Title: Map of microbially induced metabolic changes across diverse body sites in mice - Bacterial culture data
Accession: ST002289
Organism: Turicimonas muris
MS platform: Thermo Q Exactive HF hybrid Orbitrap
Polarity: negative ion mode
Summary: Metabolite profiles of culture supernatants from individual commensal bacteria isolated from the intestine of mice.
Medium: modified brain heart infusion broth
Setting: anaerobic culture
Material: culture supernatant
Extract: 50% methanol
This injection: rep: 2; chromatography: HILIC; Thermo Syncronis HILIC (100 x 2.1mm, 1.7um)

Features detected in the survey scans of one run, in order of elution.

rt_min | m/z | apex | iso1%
6.72 | 205.840 | 1.5e4 | -
6.72 | 203.843 | 1.4e4 | -
6.72 | 159.844 | 1.3e4 | -
6.72 | 451.965 | 1.3e4 | -
6.72 | 244.786 | 1.2e4 | -
6.72 | 68.014 | 1.1e4 | -
6.73 | 222.029 | 8.6e4 | -
6.73 | 502.630 | 6.9e4 | -
6.73 | 352.761 | 4.6e4 | -
6.73 | 82.972 | 3.8e4 | -
6.73 | 394.745 | 3.5e4 | -
6.73 | 522.598 | 2.9e4 | -
6.73 | 390.708 | 2.9e4 | -
6.73 | 493.950 | 2.9e4 | -
6.73 | 536.575 | 2.9e4 | -
6.73 | 562.586 | 2.8e4 | -
6.73 | 350.764 | 2.7e4 | -
6.73 | 580.557 | 2.6e4 | -
6.73 | 429.197 | 2.5e4 | -
6.73 | 224.026 | 2.4e4 | -
6.73 | 92.922 | 2.2e4 | -
6.73 | 596.530 | 1.9e4 | -
6.73 | 538.572 | 1.8e4 | -
6.73 | 92.934 | 1.5e4 | -
6.73 | 340.781 | 1.5e4 | -
6.73 | 222.794 | 1.5e4 | -
6.73 | 94.918 | 1.4e4 | -
6.74 | 499.202 | 1.0e5 | 22
6.74 | 112.897 | 4.3e4 | -
6.74 | 354.758 | 3.2e4 | -
6.74 | 119.946 | 2.3e4 | -
6.74 | 448.666 | 2.3e4 | -
6.74 | 564.582 | 2.2e4 | -
6.74 | 521.184 | 2.0e4 | -
6.74 | 164.874 | 1.9e4 | -
6.74 | 200.047 | 1.8e4 | -
6.74 | 92.947 | 1.6e4 | -
6.74 | 634.521 | 1.5e4 | -
6.74 | 618.547 | 1.1e4 | -
6.75 | 322.072 | 1.1e5 | -
6.75 | 435.991 | 4.3e4 | -
6.75 | 291.940 | 3.6e4 | -
6.75 | 299.972 | 2.6e4 | -
6.75 | 217.864 | 2.3e4 | -
6.75 | 290.016 | 2.0e4 | -
6.75 | 248.032 | 1.9e4 | -
6.75 | 302.149 | 1.4e4 | -
6.75 | 480.614 | 1.4e4 | -
6.75 | 177.912 | 1.4e4 | -
6.76 | 222.867 | 6.6e4 | -
6.76 | 289.943 | 5.5e4 | -
6.76 | 300.045 | 3.6e4 | -
6.76 | 468.677 | 2.1e4 | -
6.76 | 633.323 | 2.1e4 | -
6.76 | 470.674 | 2.0e4 | -
6.76 | 222.100 | 1.9e4 | -
6.76 | 147.044 | 1.7e4 | -
6.76 | 511.920 | 1.2e4 | -
6.76 | 456.698 | 1.2e4 | -
6.77 | 279.108 | 8.9e4 | 13
6.77 | 338.784 | 5.7e4 | -
6.77 | 183.847 | 5.4e4 | -
6.77 | 215.867 | 3.9e4 | -
6.77 | 185.844 | 3.5e4 | -
6.77 | 105.989 | 3.0e4 | -
6.77 | 452.703 | 2.3e4 | -
6.77 | 326.909 | 1.9e4 | -
6.77 | 336.168 | 1.9e4 | -
6.77 | 310.000 | 1.8e4 | -
6.77 | 439.985 | 1.7e4 | -
6.77 | 525.246 | 1.4e4 | -
6.77 | 92.935 | 1.2e4 | -
6.77 | 165.018 | 1.1e4 | -
6.78 | 336.787 | 7.4e4 | -
6.78 | 300.119 | 5.3e4 | -
6.78 | 396.742 | 3.4e4 | -
6.78 | 160.804 | 3.2e4 | -
6.78 | 94.908 | 3.1e4 | -
6.78 | 259.082 | 3.0e4 | -
6.78 | 162.800 | 2.8e4 | -
6.78 | 410.719 | 2.6e4 | -
6.78 | 341.145 | 2.3e4 | -
6.78 | 412.716 | 1.9e4 | -
6.78 | 174.864 | 1.9e4 | -
6.78 | 392.748 | 1.9e4 | -
6.78 | 204.042 | 1.9e4 | -
6.78 | 358.003 | 1.3e4 | -
6.78 | 178.050 | 1.1e4 | -
6.79 | 489.270 | 2.3e4 | -
6.80 | 364.786 | 1.2e4 | -
6.81 | 92.945 | 5.3e4 | -
6.81 | 92.911 | 4.8e4 | -
6.81 | 234.847 | 4.4e4 | -
6.81 | 366.178 | 4.3e4 | -
6.81 | 237.100 | 3.4e4 | -
6.81 | 362.789 | 3.0e4 | -
6.81 | 454.700 | 2.1e4 | -
6.81 | 408.722 | 1.4e4 | -
6.81 | 239.097 | 1.3e4 | -
6.81 | 368.175 | 1.3e4 | -
6.81 | 398.739 | 1.3e4 | -
6.81 | 130.874 | 1.3e4 | -
6.81 | 292.924 | 1.2e4 | -
6.81 | 261.079 | 1.2e4 | -
6.81 | 478.706 | 1.2e4 | -
6.82 | 280.825 | 1.1e5 | -
6.82 | 162.912 | 1.1e5 | -
6.82 | 417.216 | 8.0e4 | 24
6.82 | 315.035 | 7.8e4 | 11
6.82 | 235.108 | 7.6e4 | 14
6.82 | 294.802 | 6.9e4 | -
6.82 | 330.202 | 6.8e4 | 16
6.82 | 302.834 | 6.1e4 | -
6.82 | 113.007 | 5.6e4 | -
6.82 | 453.192 | 4.4e4 | -
6.82 | 334.790 | 4.3e4 | -
6.82 | 344.818 | 3.9e4 | -
6.82 | 337.017 | 3.8e4 | -
6.82 | 296.799 | 3.3e4 | -
6.82 | 348.812 | 2.9e4 | -
6.82 | 404.774 | 2.8e4 | -
6.82 | 412.806 | 2.3e4 | -
6.82 | 325.064 | 2.1e4 | -
6.82 | 360.792 | 2.1e4 | -
6.82 | 282.822 | 2.0e4 | -
6.82 | 440.805 | 1.9e4 | -
6.82 | 420.748 | 1.9e4 | -
6.82 | 455.189 | 1.7e4 | -
6.82 | 290.927 | 1.7e4 | -
6.82 | 430.776 | 1.5e4 | -
6.82 | 406.771 | 1.5e4 | -
6.82 | 394.975 | 1.4e4 | -
6.82 | 472.761 | 1.4e4 | -
6.82 | 422.745 | 1.3e4 | -
6.82 | 501.142 | 1.3e4 | -
6.82 | 271.084 | 1.1e4 | -
6.83 | 128.877 | 8.4e4 | -
6.83 | 257.956 | 7.7e4 | -
6.83 | 346.815 | 5.9e4 | -
6.83 | 419.205 | 5.6e4 | 19
6.83 | 290.854 | 5.2e4 | -
6.83 | 388.062 | 4.7e4 | -
6.83 | 232.896 | 2.7e4 | -
6.83 | 279.058 | 2.6e4 | -
6.83 | 402.777 | 2.0e4 | -
6.83 | 416.800 | 1.8e4 | -
6.83 | 499.145 | 1.8e4 | -
6.83 | 164.909 | 1.7e4 | -
6.83 | 462.732 | 1.6e4 | -
6.83 | 256.032 | 1.4e4 | -
6.83 | 329.126 | 1.3e4 | -
6.83 | 320.805 | 1.3e4 | -
6.83 | 446.020 | 1.1e4 | -
6.84 | 74.962 | 1.6e4 | -
6.84 | 190.042 | 1.4e4 | -
6.85 | 312.863 | 8.3e4 | -
6.85 | 441.186 | 7.2e4 | 20
6.85 | 293.149 | 6.6e4 | 18
6.85 | 188.045 | 6.6e4 | -
6.85 | 354.847 | 6.5e4 | -
6.85 | 356.844 | 5.5e4 | -
6.85 | 314.860 | 4.6e4 | -
6.85 | 310.149 | 3.8e4 | -
6.85 | 84.009 | 3.2e4 | -
6.85 | 370.821 | 3.1e4 | -
6.85 | 267.984 | 3.1e4 | -
6.85 | 372.818 | 3.0e4 | -
6.85 | 414.803 | 2.9e4 | -
6.85 | 318.119 | 2.3e4 | -
6.85 | 556.311 | 2.2e4 | -
6.85 | 415.200 | 1.9e4 | -
6.85 | 438.808 | 1.9e4 | -
6.85 | 509.174 | 1.8e4 | -
6.85 | 390.059 | 1.7e4 | -
6.85 | 94.943 | 1.7e4 | -
6.85 | 104.961 | 1.6e4 | -
6.85 | 482.790 | 1.5e4 | -
6.85 | 347.046 | 1.5e4 | -
6.85 | 506.795 | 1.5e4 | -
6.85 | 428.779 | 1.4e4 | -
6.85 | 480.793 | 1.4e4 | -
6.85 | 322.152 | 1.2e4 | -
6.85 | 488.735 | 1.2e4 | -
6.85 | 426.828 | 1.2e4 | -
6.85 | 306.844 | 1.1e4 | -
6.85 | 324.019 | 1.1e4 | -
6.85 | 374.815 | 1.1e4 | -
6.86 | 225.060 | 1.0e5 | -
6.86 | 459.226 | 9.4e4 | 24
6.86 | 283.162 | 6.9e4 | -
6.86 | 451.215 | 6.9e4 | 25
6.86 | 364.197 | 5.0e4 | -
6.86 | 179.055 | 4.1e4 | -
6.86 | 61.988 | 3.7e4 | -
6.86 | 380.850 | 3.6e4 | -
6.86 | 422.834 | 3.3e4 | -
6.86 | 586.239 | 3.1e4 | -
6.86 | 296.064 | 3.0e4 | -
6.86 | 146.982 | 2.9e4 | -
6.86 | 102.937 | 2.9e4 | -
6.86 | 424.831 | 2.8e4 | -
6.86 | 382.847 | 2.6e4 | -
6.86 | 247.111 | 2.2e4 | -
6.86 | 358.841 | 2.1e4 | -
6.86 | 102.976 | 1.8e4 | -
6.86 | 492.819 | 1.4e4 | -
6.87 | 112.963 | 7.6e4 | -
6.87 | 155.009 | 6.9e4 | -
6.87 | 111.020 | 6.2e4 | -
6.87 | 157.870 | 5.1e4 | -
6.87 | 286.176 | 4.5e4 | 16
6.87 | 300.883 | 2.3e4 | -
6.87 | 519.202 | 1.7e4 | -
6.87 | 490.822 | 1.6e4 | -
6.87 | 560.806 | 1.3e4 | -
6.87 | 141.967 | 1.0e4 | -
6.89 | 248.886 | 3.0e4 | -
6.89 | 159.868 | 2.2e4 | -
6.89 | 508.792 | 1.2e4 | -
6.89 | 148.979 | 1.0e4 | -
6.90 | 364.876 | 8.3e4 | -
6.90 | 529.283 | 7.9e4 | -
6.90 | 366.873 | 5.4e4 | -
6.90 | 432.863 | 5.3e4 | -
6.90 | 500.850 | 2.6e4 | -
6.90 | 112.976 | 2.1e4 | -
6.90 | 150.055 | 2.0e4 | -
6.90 | 450.834 | 1.8e4 | -
6.90 | 229.155 | 1.7e4 | -
6.90 | 568.837 | 1.4e4 | -
6.90 | 222.996 | 1.2e4 | -
6.91 | 254.904 | 9.1e4 | -
6.91 | 390.879 | 7.3e4 | -
6.91 | 136.862 | 7.2e4 | -
6.91 | 227.139 | 3.6e4 | -
6.91 | 434.860 | 3.6e4 | -
6.91 | 324.888 | 3.3e4 | -
6.91 | 384.860 | 3.2e4 | -
6.91 | 256.901 | 3.1e4 | -
6.91 | 316.873 | 3.1e4 | -
6.91 | 448.837 | 2.7e4 | -
6.91 | 112.993 | 2.4e4 | -
6.91 | 502.847 | 2.1e4 | -
6.91 | 516.824 | 1.9e4 | -
6.91 | 460.863 | 1.8e4 | -
6.91 | 338.865 | 1.5e4 | -
6.91 | 113.010 | 1.5e4 | -
6.91 | 250.883 | 1.2e4 | -
6.91 | 514.268 | 1.2e4 | -
6.91 | 518.821 | 1.1e4 | -
6.92 | 113.007 | 1.0e5 | -
6.92 | 112.963 | 7.0e4 | -
6.93 | 526.853 | 3.4e4 | -
6.93 | 180.066 | 2.9e4 | -
6.93 | 594.840 | 1.8e4 | -
6.93 | 112.978 | 1.6e4 | -
6.93 | 332.163 | 1.4e4 | -
6.93 | 474.840 | 1.4e4 | -
6.93 | 303.971 | 1.2e4 | -
6.94 | 442.892 | 1.0e5 | 7
6.94 | 596.268 | 9.4e4 | 30
6.94 | 266.061 | 7.8e4 | 11
6.94 | 376.902 | 5.8e4 | -
6.94 | 334.048 | 5.5e4 | -
6.94 | 458.866 | 5.2e4 | -
6.94 | 510.879 | 4.8e4 | -
6.94 | 402.035 | 3.9e4 | -
6.94 | 159.869 | 3.9e4 | -
6.94 | 328.113 | 2.9e4 | -
6.94 | 361.105 | 2.9e4 | -
6.94 | 578.866 | 2.7e4 | -
6.94 | 664.255 | 2.5e4 | 36
6.94 | 392.876 | 2.4e4 | -
6.94 | 266.931 | 2.2e4 | -
6.94 | 112.995 | 2.0e4 | -
6.94 | 112.976 | 1.9e4 | -
6.94 | 456.049 | 1.6e4 | -
6.94 | 538.009 | 1.6e4 | -
6.94 | 274.021 | 1.2e4 | -
6.94 | 485.996 | 1.2e4 | -
6.94 | 222.982 | 1.1e4 | -
6.94 | 418.009 | 1.0e4 | -
6.95 | 344.003 | 3.3e4 | -
6.95 | 470.022 | 2.6e4 | -
6.95 | 411.990 | 2.6e4 | -
6.95 | 479.978 | 2.0e4 | -
6.95 | 512.876 | 1.7e4 | -
6.95 | 547.965 | 1.4e4 | -
6.95 | 732.242 | 1.2e4 | -
6.95 | 406.852 | 1.1e4 | -
6.96 | 348.894 | 3.5e4 | -
6.96 | 280.907 | 2.5e4 | -
6.96 | 129.975 | 1.8e4 | -
6.96 | 254.161 | 1.5e4 | -
6.96 | 605.997 | 1.4e4 | -
6.96 | 662.827 | 1.2e4 | -
6.96 | 295.126 | 1.1e4 | -
6.97 | 466.077 | 7.9e4 | 11
6.97 | 154.995 | 7.0e4 | -
6.97 | 604.869 | 4.4e4 | -
6.97 | 416.881 | 3.7e4 | -
6.97 | 484.868 | 3.4e4 | -
6.97 | 337.098 | 3.4e4 | -
6.97 | 192.928 | 3.3e4 | -
6.97 | 488.059 | 2.8e4 | -
6.97 | 249.807 | 2.7e4 | -
6.97 | 534.065 | 2.3e4 | -
6.97 | 552.856 | 2.0e4 | -
6.97 | 290.970 | 2.0e4 | -
6.97 | 405.085 | 1.7e4 | -
6.97 | 620.843 | 1.6e4 | -
6.97 | 672.856 | 1.5e4 | -
6.97 | 602.052 | 1.4e4 | -
6.97 | 367.905 | 1.3e4 | -
6.97 | 528.850 | 1.3e4 | -
6.97 | 292.985 | 1.2e4 | -
6.97 | 287.970 | 1.1e4 | -
6.97 | 214.048 | 1.1e4 | -
6.97 | 216.134 | 1.1e4 | -
6.98 | 536.882 | 8.3e4 | 10
6.98 | 196.946 | 7.8e4 | -
6.98 | 588.895 | 6.3e4 | 12
6.98 | 462.876 | 3.4e4 | -
6.98 | 344.217 | 3.1e4 | -
6.98 | 327.968 | 3.1e4 | -
6.98 | 259.981 | 3.0e4 | -
6.98 | 395.955 | 1.8e4 | -
6.98 | 260.915 | 1.7e4 | -
6.98 | 527.213 | 1.6e4 | -
6.98 | 556.046 | 1.4e4 | -
6.98 | 181.965 | 1.4e4 | -
6.98 | 324.906 | 1.0e4 | -
6.98 | 598.850 | 1.0e4 | -
6.99 | 130.957 | 4.7e4 | -
6.99 | 656.882 | 2.1e4 | -
6.99 | 402.163 | 1.2e4 | -
6.99 | 224.998 | 1.1e4 | -
7.01 | 334.176 | 2.7e4 | -
7.01 | 112.995 | 2.2e4 | -
7.01 | 112.977 | 1.9e4 | -
7.01 | 129.962 | 1.5e4 | -
7.01 | 194.891 | 1.1e4 | -
7.02 | 169.069 | 2.3e4 | -
7.02 | 112.993 | 1.9e4 | -
7.02 | 112.977 | 1.8e4 | -
7.02 | 626.978 | 1.4e4 | -
7.03 | 157.011 | 9.2e4 | -
7.03 | 423.017 | 7.8e4 | 12
7.03 | 329.027 | 5.6e4 | 10
7.03 | 543.017 | 5.5e4 | 18
7.03 | 491.004 | 4.6e4 | 18
7.03 | 261.040 | 4.6e4 | -
7.03 | 210.087 | 3.8e4 | -
7.03 | 429.152 | 3.4e4 | -
7.03 | 293.051 | 3.2e4 | -
7.03 | 416.998 | 2.6e4 | -
7.03 | 558.991 | 2.6e4 | 25
7.03 | 497.140 | 2.6e4 | -
7.03 | 611.004 | 2.4e4 | -
7.03 | 397.014 | 1.9e4 | -
7.03 | 488.187 | 1.8e4 | -
7.03 | 231.134 | 1.5e4 | -
7.03 | 263.037 | 1.4e4 | -
7.03 | 465.001 | 1.4e4 | -
7.03 | 116.050 | 1.3e4 | -
7.03 | 484.985 | 1.3e4 | -
7.03 | 678.992 | 1.2e4 | -
7.03 | 328.902 | 1.2e4 | -
7.03 | 249.087 | 1.1e4 | -
7.04 | 349.011 | 3.5e4 | 14
7.04 | 225.063 | 2.4e4 | -
7.04 | 311.106 | 1.5e4 | -
7.04 | 309.024 | 1.4e4 | -
7.04 | 278.074 | 1.1e4 | -
7.05 | 84.990 | 8.1e4 | -
7.05 | 151.996 | 1.6e4 | -
7.06 | 530.863 | 1.8e4 | -
7.07 | 159.869 | 7.1e4 | -
7.07 | 192.928 | 3.3e4 | -
7.07 | 376.186 | 2.2e4 | 25
7.07 | 471.280 | 1.9e4 | 25
7.07 | 112.995 | 1.9e4 | -
7.08 | 249.807 | 3.6e4 | -
7.08 | 342.875 | 2.0e4 | -
7.08 | 482.051 | 1.7e4 | -
7.08 | 569.255 | 1.5e4 | 31
7.10 | 420.072 | 3.6e4 | -
7.10 | 410.863 | 2.4e4 | -
7.10 | 112.977 | 1.2e4 | -
7.11 | 555.966 | 1.7e4 | -
7.11 | 256.919 | 1.3e4 | -
7.11 | 623.953 | 1.1e4 | -
7.12 | 419.992 | 7.5e4 | 11
7.12 | 319.075 | 6.5e4 | 13
7.12 | 401.196 | 5.2e4 | 17
7.12 | 487.979 | 4.0e4 | -
7.12 | 367.978 | 3.3e4 | -
7.12 | 435.965 | 2.6e4 | -
7.12 | 429.216 | 2.6e4 | -
7.12 | 299.991 | 2.4e4 | -
